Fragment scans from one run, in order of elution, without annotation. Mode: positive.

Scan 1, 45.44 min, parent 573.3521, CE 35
mz;I
175.1884;0.11
184.9063;0.09
277.2857;0.32
321.3028;0.31
394.9893;0.11
406.1567;0.17
410.9728;0.14
417.1450;0.29
420.9316;0.14
443.3963;0.10
478.9620;0.11
487.4163;0.15
497.7592;0.19
511.1926;0.17
529.2648;0.18
530.5447;0.14
534.8039;0.11
537.4394;0.21
555.3080;1.00
563.7801;0.12
564.4146;0.16

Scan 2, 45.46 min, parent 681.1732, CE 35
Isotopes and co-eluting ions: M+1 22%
mz;I
271.0440;1.00
433.1270;0.05
475.2256;0.04
519.2324;0.52
595.2131;0.08
663.0115;0.03

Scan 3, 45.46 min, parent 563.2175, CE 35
mz;I
468.5878;1.00
537.2466;0.76

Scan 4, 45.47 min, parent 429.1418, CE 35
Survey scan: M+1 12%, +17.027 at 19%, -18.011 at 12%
mz;I
189.9052;0.15
203.0848;0.20
223.1043;0.15
229.0188;0.29
247.0969;0.14
273.1121;0.29
298.8360;0.14
309.3103;0.16
329.1056;0.17
346.0582;0.16
374.1136;0.38
393.1800;0.23
410.4460;0.92
411.1426;1.00
412.1814;0.15
420.1079;0.86

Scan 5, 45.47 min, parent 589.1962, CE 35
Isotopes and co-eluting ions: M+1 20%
mz;I
291.1852;0.21
311.1877;0.29
317.1761;0.14
318.2311;0.14
323.2297;0.68
335.2625;0.09
337.2332;0.06
341.0621;0.25
347.0140;0.06
417.1669;0.06
419.0965;0.07
423.0517;0.08
427.2104;0.30
441.5385;0.11
456.2892;0.07
457.1624;0.08
467.2651;0.08
495.4296;0.06
514.1871;0.07
523.2357;0.27
541.2079;0.27
545.4256;0.12
553.2342;0.07
557.0778;0.14
559.1508;1.00
570.2228;0.24
571.4121;0.50
580.9886;0.06

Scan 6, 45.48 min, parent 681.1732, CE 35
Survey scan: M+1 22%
mz;I
271.0786;1.00
272.0479;0.15
433.1075;0.06
475.1824;0.03
501.2456;0.02
519.1304;0.54
520.2319;0.13
595.2285;0.09
596.1974;0.03
663.2333;0.02

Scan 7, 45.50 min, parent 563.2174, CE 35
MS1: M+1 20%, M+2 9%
mz;I
247.2594;0.26
284.1268;0.32
431.2072;1.00
518.4431;0.35
545.4564;0.41

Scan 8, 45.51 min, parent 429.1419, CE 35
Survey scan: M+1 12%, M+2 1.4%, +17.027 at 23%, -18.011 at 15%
mz;I
153.0175;0.05
163.0201;0.03
173.1230;0.35
180.9171;0.05
182.9568;0.03
205.0083;0.49
223.1543;0.31
223.9270;0.03
229.1756;0.09
230.8329;0.03
247.1459;0.33
271.2704;0.14
289.0487;0.33
291.2257;0.07
323.3387;0.06
329.2217;0.04
341.2607;0.05
369.2648;0.04
381.9766;0.06
383.1741;0.06
384.2110;0.04
385.2776;0.08
393.0920;1.00
407.4196;0.05
411.2964;0.86
413.2871;0.06
415.6778;0.04
420.1457;0.17

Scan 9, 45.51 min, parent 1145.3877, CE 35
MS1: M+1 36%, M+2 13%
mz;I
926.4724;1.00
1126.5541;0.53
1129.6713;0.58

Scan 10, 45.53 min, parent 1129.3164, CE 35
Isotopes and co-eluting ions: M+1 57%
mz;I
583.4758;1.00
744.2770;0.55
1111.4628;0.64

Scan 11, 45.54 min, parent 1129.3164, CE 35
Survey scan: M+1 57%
mz;I
577.6064;0.35
849.8020;1.00
851.4858;0.44
873.3715;0.26
991.8748;0.43
999.9266;0.75
1065.0444;0.35
1099.2815;0.46
1111.5942;0.41

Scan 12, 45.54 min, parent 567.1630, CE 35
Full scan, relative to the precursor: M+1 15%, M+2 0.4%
mz;I
271.0696;1.00
272.1056;0.80
273.1369;0.70
403.1104;0.03
404.2034;0.04
405.2275;0.05
433.1323;0.18
434.1370;0.31
435.1031;0.85

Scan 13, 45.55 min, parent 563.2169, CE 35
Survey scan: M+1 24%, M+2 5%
mz;I
187.0022;0.34
201.2178;0.21
349.3040;0.28
352.2526;0.44
401.4908;0.39
431.3550;0.31
498.3057;0.23
516.6885;0.31
517.4612;0.41
525.9958;0.23
537.1033;0.21
545.3760;1.00

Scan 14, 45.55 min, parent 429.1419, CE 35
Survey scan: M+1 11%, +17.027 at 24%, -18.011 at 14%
mz;I
173.1013;0.21
181.1174;0.27
188.9945;0.04
193.1161;0.04
205.0714;0.60
223.0806;0.34
229.0496;0.14
239.0709;0.05
247.0523;0.35
255.3142;0.04
267.1404;0.03
268.7086;0.03
271.2955;0.08
287.3108;0.03
289.0800;0.26
291.1374;0.13
293.0272;0.08
325.1683;0.03
341.2201;0.05
351.2778;0.05
367.3259;0.12
368.2632;0.07
383.0988;0.07
385.8636;0.04
393.0258;0.74
398.4760;0.04
411.1969;1.00
420.2376;0.14

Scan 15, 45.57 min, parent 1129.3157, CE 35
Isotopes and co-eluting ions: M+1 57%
mz;I
495.1714;0.63
867.2238;0.43
966.6155;1.00
967.4338;0.88

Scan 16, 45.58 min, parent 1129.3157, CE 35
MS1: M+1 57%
mz;I
869.3147;0.48
967.2465;0.77
978.7062;0.52
997.0359;0.60
999.0277;1.00
1073.8702;0.52
1111.8513;0.56

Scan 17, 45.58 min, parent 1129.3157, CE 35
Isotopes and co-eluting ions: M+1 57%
mz;I
835.4242;1.00
882.4529;0.72
967.4187;0.80
999.2720;0.59

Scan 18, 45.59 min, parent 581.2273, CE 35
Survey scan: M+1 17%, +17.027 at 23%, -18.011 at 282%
mz;I
177.0197;0.13
201.1814;0.08
271.0911;0.27
282.0983;0.06
287.1868;0.56
325.2587;0.19
333.2732;0.08
337.2564;0.33
355.2198;0.51
373.0629;0.66
401.1119;0.08
405.1105;0.07
436.0060;0.08
448.3611;0.08
449.3103;0.26
506.1095;0.22
515.3145;0.06
519.2614;0.15
534.9929;0.12
542.3537;0.29
543.6165;0.07
545.2012;0.17
548.2979;0.10
551.3671;0.07
562.4291;0.31
563.2762;1.00
571.3962;0.30
572.7613;0.14

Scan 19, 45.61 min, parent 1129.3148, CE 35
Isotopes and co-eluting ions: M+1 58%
mz;I
967.5656;0.43
996.1494;0.70
999.3594;0.58
1008.6562;0.31
1025.4468;0.55
1036.2275;0.64
1052.0498;1.00

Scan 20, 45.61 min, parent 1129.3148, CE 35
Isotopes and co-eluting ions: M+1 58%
mz;I
408.8570;1.00
907.4719;0.90

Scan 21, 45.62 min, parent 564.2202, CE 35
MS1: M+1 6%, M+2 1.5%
mz;I
311.2562;0.68
341.1722;0.68
473.8113;0.52
499.4925;0.95
517.4516;0.51
528.3544;0.62
535.4231;0.57
554.1363;1.00

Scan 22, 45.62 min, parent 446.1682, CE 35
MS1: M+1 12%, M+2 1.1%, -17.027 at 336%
mz;I
144.9142;0.05
172.9962;0.07
181.0162;0.29
205.0684;0.90
223.1642;0.28
231.0474;0.05
247.1091;0.40
248.2418;0.07
249.1652;0.03
271.1741;0.03
284.9946;0.03
289.2025;0.26
306.9901;0.08
310.1625;0.03
359.2786;0.03
367.9391;0.05
372.2016;0.09
375.1431;0.06
381.2915;0.06
393.0894;0.86
397.2452;0.05
401.2248;0.03
402.3379;0.06
409.4971;0.05
410.9597;0.52
428.9705;1.00
431.8509;0.10
437.3647;0.11

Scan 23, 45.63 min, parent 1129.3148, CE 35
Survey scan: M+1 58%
mz;I
975.3013;1.00
1045.8010;0.68
1113.7576;0.55

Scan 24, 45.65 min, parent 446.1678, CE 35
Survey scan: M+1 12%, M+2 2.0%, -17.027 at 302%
mz;I
172.9653;0.08
181.0614;0.10
205.0788;0.42
223.1146;0.13
247.0683;0.29
270.8149;0.05
284.1128;0.03
289.1329;0.11
324.6562;0.03
375.0120;0.12
382.3865;0.03
393.1269;0.67
400.3352;0.03
401.2988;0.05
410.4865;0.07
411.1943;0.26
428.3183;0.19
429.0719;1.00
437.2159;0.04

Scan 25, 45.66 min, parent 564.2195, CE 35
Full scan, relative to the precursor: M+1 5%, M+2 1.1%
mz;I
235.0684;0.39
358.3012;0.43
369.2900;0.59
410.4529;0.39
428.9500;0.55
430.8904;1.00
471.1519;0.51
474.4691;0.43
476.9636;0.35
480.3824;0.59
489.7721;0.51
498.5065;0.39
519.5504;0.35
521.2075;0.80
527.4823;0.68
533.3522;0.47
536.0422;0.35
546.1938;0.59
551.7459;0.27

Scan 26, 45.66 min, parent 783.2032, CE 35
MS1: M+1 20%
mz;I
271.1517;0.28
403.2619;0.03
433.0698;0.03
519.1720;0.71
651.2493;1.00

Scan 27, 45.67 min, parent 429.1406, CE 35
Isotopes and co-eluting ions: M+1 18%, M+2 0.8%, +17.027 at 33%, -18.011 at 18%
mz;I
141.0148;0.07
181.0520;0.10
205.1415;0.12
233.1539;0.06
252.1626;0.04
267.1694;0.05
291.1374;0.11
311.1377;0.16
343.2867;0.08
347.2244;0.19
348.2888;0.09
356.1770;0.47
365.1101;0.09
367.3007;0.13
368.3022;0.05
369.2254;0.13
383.1947;0.09
384.1630;0.04
385.3170;0.15
393.3241;0.32
394.2705;0.09
395.3643;0.06
407.9101;0.10
409.1922;0.05
411.2829;1.00
412.2569;0.27
420.1297;0.06
421.2411;0.39

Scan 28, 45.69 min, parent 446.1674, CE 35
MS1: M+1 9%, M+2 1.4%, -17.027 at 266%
mz;I
145.1393;0.02
172.9896;0.12
181.0327;0.25
205.0624;0.52
223.0410;0.16
243.1939;0.03
247.0701;0.26
248.9526;0.03
271.1592;0.08
289.1149;0.12
331.2534;0.03
352.3880;0.02
381.4552;0.07
393.1108;0.58
400.1550;0.04
410.9078;0.19
427.5155;0.05
428.9075;1.00
437.3743;0.13
440.0098;0.05

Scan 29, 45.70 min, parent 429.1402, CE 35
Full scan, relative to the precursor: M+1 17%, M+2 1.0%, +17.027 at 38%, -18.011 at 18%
mz;I
181.2281;0.05
183.1150;0.06
229.0125;0.10
247.0952;0.09
247.9682;0.09
249.2144;0.09
271.0150;0.04
291.3434;0.17
311.2156;0.57
318.2314;0.06
319.7972;0.04
338.2552;0.04
341.3688;0.04
347.3269;0.21
356.1154;1.00
365.3923;0.07
369.3355;0.15
383.4385;0.04
392.4110;0.27
393.3849;0.27
394.1427;0.33
399.0391;0.08
402.6531;0.16
408.3703;0.07
411.3899;0.97
412.3464;0.36
420.0027;0.06
421.2224;0.43

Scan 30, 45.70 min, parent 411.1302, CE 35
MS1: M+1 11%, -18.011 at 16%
mz;I
159.1190;0.06
163.0438;0.06
173.1906;0.17
189.2305;0.05
205.0608;0.24
234.1804;0.08
251.1862;0.06
257.1522;0.06
261.1595;0.08
271.1561;0.10
285.2752;0.08
307.2389;0.07
323.8449;0.12
331.1696;0.08
333.8917;0.09
337.3680;0.12
341.2669;0.06
365.0643;0.20
368.1047;0.12
369.3394;0.08
373.1988;0.16
374.8449;0.22
378.1996;0.10
379.2547;0.16
381.3871;0.06
392.1032;0.13
393.2394;1.00
402.1938;0.60

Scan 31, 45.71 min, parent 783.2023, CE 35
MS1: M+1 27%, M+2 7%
mz;I
271.1534;0.27
403.2332;0.03
433.1624;0.02
475.2202;0.02
519.1711;0.73
651.2319;1.00
764.6414;0.02

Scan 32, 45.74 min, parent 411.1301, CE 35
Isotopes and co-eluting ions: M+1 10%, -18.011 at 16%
mz;I
173.0616;0.06
204.9793;0.59
213.1127;0.07
219.8723;0.05
228.8468;0.04
247.1476;0.08
248.8587;0.07
253.1761;0.06
271.2920;0.13
289.2956;0.11
307.3022;0.05
323.2837;0.10
327.3897;0.12
329.0627;0.06
333.2076;0.07
337.3630;0.08
345.8159;0.11
351.3026;0.05
355.7669;0.13
357.0571;0.07
365.1827;0.21
368.1824;0.05
375.4117;0.06
393.2943;1.00
396.2593;0.12
397.3806;0.06
401.3934;0.05
402.2497;0.06

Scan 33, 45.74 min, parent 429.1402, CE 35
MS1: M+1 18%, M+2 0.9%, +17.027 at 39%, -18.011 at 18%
mz;I
181.0601;0.05
185.1050;0.10
189.0245;0.05
204.9523;0.05
222.8393;0.06
247.0411;0.07
249.2307;0.03
270.1678;0.04
309.3061;0.03
311.2467;0.14
317.8883;0.03
324.2915;0.03
338.3914;0.14
347.1802;0.41
356.1925;1.00
356.8707;0.04
360.3770;0.03
365.3344;0.06
367.2480;0.16
369.1765;0.05
383.8126;0.05
393.2210;0.13
393.9329;0.08
399.0493;0.09
411.2321;0.46
412.2690;0.24
414.0254;0.05
421.0508;0.67

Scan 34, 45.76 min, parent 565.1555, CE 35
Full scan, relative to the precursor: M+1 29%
mz;I
271.1713;1.00
403.2603;0.04
433.0997;0.52

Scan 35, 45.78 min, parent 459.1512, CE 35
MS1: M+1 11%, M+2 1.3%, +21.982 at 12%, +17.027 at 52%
mz;I
165.1223;0.16
197.0767;0.17
309.2735;0.17
312.1465;0.19
329.2839;0.56
394.3851;0.32
399.1845;0.12
400.1141;0.18
413.3771;0.29
415.2747;0.19
417.6902;0.16
418.6554;0.20
423.0162;0.58
428.3860;0.49
431.4336;0.10
440.6551;0.21
441.3533;1.00
450.2548;0.59
450.8670;0.44

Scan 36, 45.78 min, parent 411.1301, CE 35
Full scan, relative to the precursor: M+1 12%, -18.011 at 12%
mz;I
173.0737;0.17
205.1903;0.12
213.2568;0.15
235.1432;0.06
241.2194;0.04
248.9039;0.12
253.2521;0.05
271.1992;0.11
289.2629;0.29
322.9063;0.16
342.8990;0.05
359.2924;0.24
362.6709;0.10
363.3314;0.06
365.2765;0.17
367.3090;0.05
375.1498;0.19
376.2337;0.03
379.1456;0.13
381.2480;0.07
382.1172;0.10
386.2973;0.11
386.9740;0.07
393.3434;1.00
397.3625;0.04
398.9222;0.11
401.7737;0.05

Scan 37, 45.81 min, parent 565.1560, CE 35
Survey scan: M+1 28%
mz;I
271.1244;1.00
403.1896;0.04
433.0804;0.52

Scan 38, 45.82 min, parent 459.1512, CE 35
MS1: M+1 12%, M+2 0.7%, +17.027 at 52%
mz;I
165.0932;0.26
265.1952;0.08
267.8511;0.08
297.1938;0.23
311.0233;0.15
319.0309;0.12
322.1488;0.13
328.8607;0.25
337.1952;0.15
342.1431;0.13
382.6547;0.17
422.3399;0.17
423.2273;0.27
440.2920;0.29
441.3451;1.00
450.9963;0.19

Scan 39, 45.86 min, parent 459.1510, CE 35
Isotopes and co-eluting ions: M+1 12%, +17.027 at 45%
mz;I
160.8896;0.05
207.2467;0.05
329.1562;0.53
378.0846;0.06
379.2608;0.07
381.8667;0.13
396.6736;0.05
406.9683;0.04
413.4304;0.08
427.4615;0.11
431.2550;0.04
437.3169;0.07
440.8795;1.00
441.4864;0.29

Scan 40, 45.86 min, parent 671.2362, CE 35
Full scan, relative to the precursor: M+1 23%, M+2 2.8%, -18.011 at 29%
mz;I
239.1362;0.12
257.3177;0.09
275.1649;0.08
291.0103;0.11
311.1965;0.14
322.9907;0.26
336.2878;0.08
353.1443;0.08
449.2863;0.34
456.3055;0.10
508.8461;0.10
509.4764;0.10
515.1296;0.09
523.4025;0.17
541.2774;0.12
548.4690;0.10
552.5624;0.11
587.4666;0.11
597.0743;0.09
604.0797;0.11
604.8571;0.09
609.4109;0.19
625.5590;0.11
627.3004;0.14
632.2229;0.09
634.4723;0.37
652.6568;1.00
653.4686;0.73

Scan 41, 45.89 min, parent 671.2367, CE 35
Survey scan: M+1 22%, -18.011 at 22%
mz;I
233.0715;0.13
287.3177;0.10
323.1781;0.31
327.2295;0.10
370.0039;0.19
427.2595;0.14
461.0757;0.14
462.5065;0.10
477.2753;0.11
485.0916;0.10
495.3617;0.25
499.4464;0.30
509.7004;0.14
538.5325;0.10
541.5543;0.12
552.7878;0.10
580.0071;0.10
583.4896;0.12
587.5669;0.10
617.3196;0.35
625.1810;0.39
627.3777;0.84
630.7387;0.11
635.2651;0.23
637.2411;0.19
640.6220;0.12
652.3212;0.40
653.3339;1.00

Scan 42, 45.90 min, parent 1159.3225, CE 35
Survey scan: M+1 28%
mz;I
861.6996;0.58
974.4843;0.96
981.4646;0.49
1028.0403;0.70
1045.3608;0.96
1094.0264;1.00

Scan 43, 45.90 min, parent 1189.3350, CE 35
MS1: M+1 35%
mz;I
883.2423;1.00
1033.3153;0.69

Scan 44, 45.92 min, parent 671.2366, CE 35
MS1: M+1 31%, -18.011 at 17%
mz;I
275.2143;0.12
287.0214;0.12
295.0174;0.16
305.0458;0.09
311.2354;0.20
321.2736;0.14
331.0828;0.09
340.8284;0.18
419.0404;0.08
443.0635;0.24
461.1491;0.17
479.2219;0.12
497.1284;0.09
517.2499;0.11
541.4470;0.18
549.4195;0.20
604.3875;0.34
616.6368;0.15
617.4247;0.11
620.6491;0.08
623.2617;0.09
627.4630;0.18
635.1503;0.24
638.4974;0.08
640.3193;0.09
641.4835;0.13
652.5035;0.17
653.1555;1.00

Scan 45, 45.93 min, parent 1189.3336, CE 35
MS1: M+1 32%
mz;I
564.9958;1.00
901.4728;1.00

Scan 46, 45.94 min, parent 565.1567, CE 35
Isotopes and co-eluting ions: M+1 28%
mz;I
271.0948;0.80
272.0825;1.00
273.1226;0.13
403.0551;0.02
404.2197;0.06
433.2449;0.25
434.1340;0.70
435.1960;0.11

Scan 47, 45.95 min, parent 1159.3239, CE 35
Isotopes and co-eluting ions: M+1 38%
mz;I
471.1633;0.44
851.7670;0.74
946.3145;0.79
1141.1841;1.00

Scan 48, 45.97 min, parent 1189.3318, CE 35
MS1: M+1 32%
mz;I
777.2732;0.93
1056.4323;0.85
1170.1986;1.00

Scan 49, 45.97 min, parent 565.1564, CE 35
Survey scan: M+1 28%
mz;I
271.1072;0.80
272.0975;1.00
273.1599;0.13
403.1525;0.02
404.1801;0.07
433.1169;0.20
434.1277;0.72
435.1837;0.14

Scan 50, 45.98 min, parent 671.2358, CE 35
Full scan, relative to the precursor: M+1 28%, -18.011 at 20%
mz;I
216.2024;0.12
313.1940;0.11
314.1826;0.11
324.3848;0.25
455.7891;0.11
489.8977;0.10
495.3768;0.09
504.9508;0.11
509.2435;0.13
509.9436;0.08
534.3353;0.23
536.1048;0.10
541.4405;0.19
567.2817;0.15
585.8990;0.11
598.7869;0.12
607.1076;0.10
626.3498;0.08
636.2505;0.11
639.1857;0.08
640.8792;0.15
644.9154;0.24
650.1287;0.23
653.2141;1.00
654.1599;0.53
655.4615;0.15
662.1414;0.22
662.9020;0.12

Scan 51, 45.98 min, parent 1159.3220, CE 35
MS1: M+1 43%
mz;I
876.0547;0.74
1134.6581;0.62
1140.3354;1.00
1142.4863;0.67

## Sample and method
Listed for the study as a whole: Petroselinum crispum, blank sample
Mass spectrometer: LTQ-FT (Thermo Fisher Scientific)
Sample: treatment: cultivation shelf grown, 15N labeled; cultivar: Paramount; organism: Petroselinum crispum; tissue: root
Dataset: LC-MS analysis of parsley
Accession: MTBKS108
